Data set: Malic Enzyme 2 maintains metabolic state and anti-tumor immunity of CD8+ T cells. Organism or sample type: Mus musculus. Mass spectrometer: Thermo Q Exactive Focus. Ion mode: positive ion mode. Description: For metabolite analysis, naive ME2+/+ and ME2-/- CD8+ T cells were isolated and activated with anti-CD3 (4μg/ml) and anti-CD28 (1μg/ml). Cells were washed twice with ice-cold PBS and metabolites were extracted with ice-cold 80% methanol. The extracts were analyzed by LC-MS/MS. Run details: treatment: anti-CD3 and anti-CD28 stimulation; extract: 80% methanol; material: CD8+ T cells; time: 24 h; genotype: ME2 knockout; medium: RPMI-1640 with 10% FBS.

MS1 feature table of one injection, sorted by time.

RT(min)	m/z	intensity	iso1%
11.87	226.105	1.8e6	8
11.87	85.028	1.2e6	5
11.87	171.149	9.2e5	-
11.87	145.050	6.5e5	-
11.87	167.031	3.9e5	-
11.87	84.081	3.1e5	-
11.87	202.960	2.1e5	-
11.87	219.018	1.5e5	-
11.87	80.948	1.5e5	-
11.87	250.892	1.3e5	-
11.88	205.120	5.2e5	-
11.88	144.102	1.7e5	-
11.88	340.882	1.6e5	-
11.88	262.201	1.5e5	-
11.88	244.191	1.3e5	-
11.90	168.946	2.3e5	-
11.90	204.135	1.6e5	-
11.90	327.008	1.3e5	-
11.92	128.954	2.2e6	-
11.92	227.050	3.2e5	-
11.92	144.063	3.1e5	-
11.92	385.131	1.9e5	-
11.92	339.060	1.2e5	-
11.93	425.215	1.7e5	-
11.95	158.165	2.2e6	-
11.95	171.149	9.6e5	-
11.95	74.096	7.6e5	-
11.95	360.324	4.2e5	32
11.95	330.037	2.7e5	-
11.95	221.042	2.3e5	-
11.95	352.019	1.6e5	-
11.96	158.012	2.3e6	-
11.96	70.065	8.8e5	-
11.96	282.120	7.0e5	14
11.96	308.055	3.6e5	-
11.96	263.061	2.6e5	-
11.96	325.081	2.4e5	-
11.96	320.065	1.3e5	-
11.98	165.051	8.0e5	-
11.98	301.021	1.5e5	-
12.01	144.063	9.4e5	-
12.01	399.081	1.6e5	-
12.02	128.954	2.1e6	-
12.04	279.039	1.1e6	-
12.04	144.927	3.8e5	-
12.04	228.098	1.8e5	-
12.05	242.953	1.7e5	-
12.07	158.012	2.1e6	-
12.07	74.096	7.7e5	-
12.07	203.058	1.7e5	-
12.07	203.046	1.7e5	-
12.07	130.086	1.2e5	-
12.08	158.165	2.2e6	-
12.08	141.113	9.8e5	-
12.08	122.099	3.1e5	-
12.08	135.003	1.5e5	-
12.10	72.081	1.5e6	-
12.10	160.108	1.2e5	-
12.11	122.078	1.3e6	-
12.11	122.085	9.4e5	-
12.11	242.031	7.8e5	10
12.11	122.087	2.3e5	-
12.11	201.055	1.6e5	-
12.11	187.108	1.6e5	-
12.11	173.078	1.4e5	-
12.13	204.072	4.3e5	-
12.13	87.044	3.0e5	-
12.13	341.123	2.8e5	-
12.13	166.045	2.2e5	-
12.13	264.013	1.9e5	-
12.13	362.073	1.5e5	-
12.13	261.076	1.5e5	-
12.13	400.113	1.4e5	-
12.13	238.060	1.4e5	-
12.13	221.025	1.2e5	-
12.14	220.049	1.7e6	8
12.14	281.102	1.0e6	10
12.14	251.141	5.4e5	-
12.14	324.127	3.7e5	-
12.14	303.084	2.9e5	-
12.14	265.124	2.3e5	-
12.14	245.006	1.7e5	-
12.14	302.052	1.4e5	-
12.14	250.144	1.2e5	-
12.16	273.123	3.6e5	-
12.16	74.060	3.5e5	-
12.16	165.013	2.1e5	-
12.16	226.054	1.9e5	-
12.16	405.098	1.9e5	-
12.16	344.098	1.7e5	-
12.17	158.012	1.8e6	-
12.17	123.078	7.3e5	-
12.17	225.034	7.1e5	-
12.17	86.060	5.4e5	-
12.17	332.112	3.0e5	-
12.17	225.029	1.5e5	-
12.19	242.105	3.6e5	-
12.19	107.967	2.8e5	-
12.19	288.030	1.8e5	-
12.20	104.992	1.7e6	-
12.20	141.113	9.4e5	9
12.20	244.079	8.3e5	-
12.20	231.145	6.2e5	14
12.20	264.087	3.0e5	-
12.20	198.097	2.0e5	-
12.20	386.124	1.8e5	-
12.20	278.196	1.4e5	-
12.20	371.963	1.3e5	-
12.22	174.124	4.3e5	-
12.22	217.107	1.7e5	-
12.22	158.092	1.4e5	-
12.22	297.074	1.3e5	-
12.23	219.026	1.1e6	9
12.23	263.074	2.9e5	-
12.23	116.067	2.1e5	-
12.23	242.037	1.5e5	-
12.23	274.274	1.4e5	-
12.25	337.072	1.2e5	-
12.25	340.098	1.2e5	-
12.25	180.087	1.2e5	-
12.26	74.096	7.5e5	-
12.26	214.039	3.4e5	-
12.26	245.012	1.9e5	-
12.26	318.116	1.8e5	-
12.26	285.005	1.8e5	-
12.26	288.087	1.8e5	-
12.26	277.089	1.3e5	-
12.26	280.042	1.2e5	-
12.28	117.074	2.4e6	3
12.28	160.034	1.3e6	6
12.28	138.053	7.7e5	8
12.28	297.080	2.8e5	-
12.28	200.027	2.8e5	-
12.28	350.976	1.4e5	-
12.28	250.178	1.1e5	-
12.29	323.077	4.4e5	-
12.29	150.112	2.2e5	-
12.29	265.999	1.8e5	-
12.29	430.161	1.8e5	-
12.29	203.059	1.7e5	-
12.29	236.020	1.5e5	-
12.31	149.023	6.9e5	-
12.31	359.124	5.2e5	-
12.31	360.324	4.7e5	-
12.31	116.073	3.3e5	-
12.31	305.991	2.1e5	-
12.31	116.053	1.8e5	-
12.31	116.088	1.5e5	-
12.32	318.024	1.5e5	-
12.32	203.048	1.3e5	-
12.36	262.077	2.4e6	9
12.36	278.051	2.5e5	-
12.36	186.058	2.4e5	-
12.36	246.104	2.0e5	-
12.36	408.308	1.8e5	32
12.36	358.368	1.6e5	-
12.36	215.139	1.4e5	-
12.37	256.069	6.2e5	9
12.37	224.122	5.6e5	9
12.37	241.093	3.4e5	-
12.37	106.086	2.1e5	-
12.37	392.313	1.4e5	-
12.39	72.081	1.3e6	-
12.39	284.059	1.3e5	-
12.40	159.076	3.5e5	-
12.43	171.149	9.7e5	-
12.45	104.992	1.9e6	-
12.45	88.076	1.1e6	-
12.45	226.180	1.7e5	-
12.46	242.105	1.4e5	-
12.48	158.012	2.2e6	-
12.48	234.918	4.4e5	-
12.48	324.147	2.5e5	-
12.48	184.980	2.0e5	-
12.49	128.954	2.1e6	-
12.49	171.076	1.9e5	-
12.49	205.082	1.6e5	-
12.51	149.023	6.7e5	-
12.51	282.279	2.6e5	23
12.53	338.342	8.8e5	28
12.55	247.058	8.1e5	9
12.55	90.091	2.4e5	-
12.55	269.040	2.3e5	-
12.55	291.022	1.7e5	-
12.55	217.118	1.2e5	-
12.58	298.169	1.4e5	-
12.60	128.954	2.1e6	-
12.60	297.166	1.1e6	-
12.60	293.044	3.3e5	-
12.60	274.910	2.8e5	-
12.60	340.882	1.4e5	-
12.62	319.148	7.4e5	-
12.62	319.895	1.8e5	-
12.62	237.108	1.2e5	-
12.65	144.102	3.2e5	-
12.65	253.924	1.4e5	-
12.65	313.879	1.2e5	-
12.67	104.992	1.5e6	-
12.70	128.954	2.1e6	-
12.72	204.134	1.0e6	-
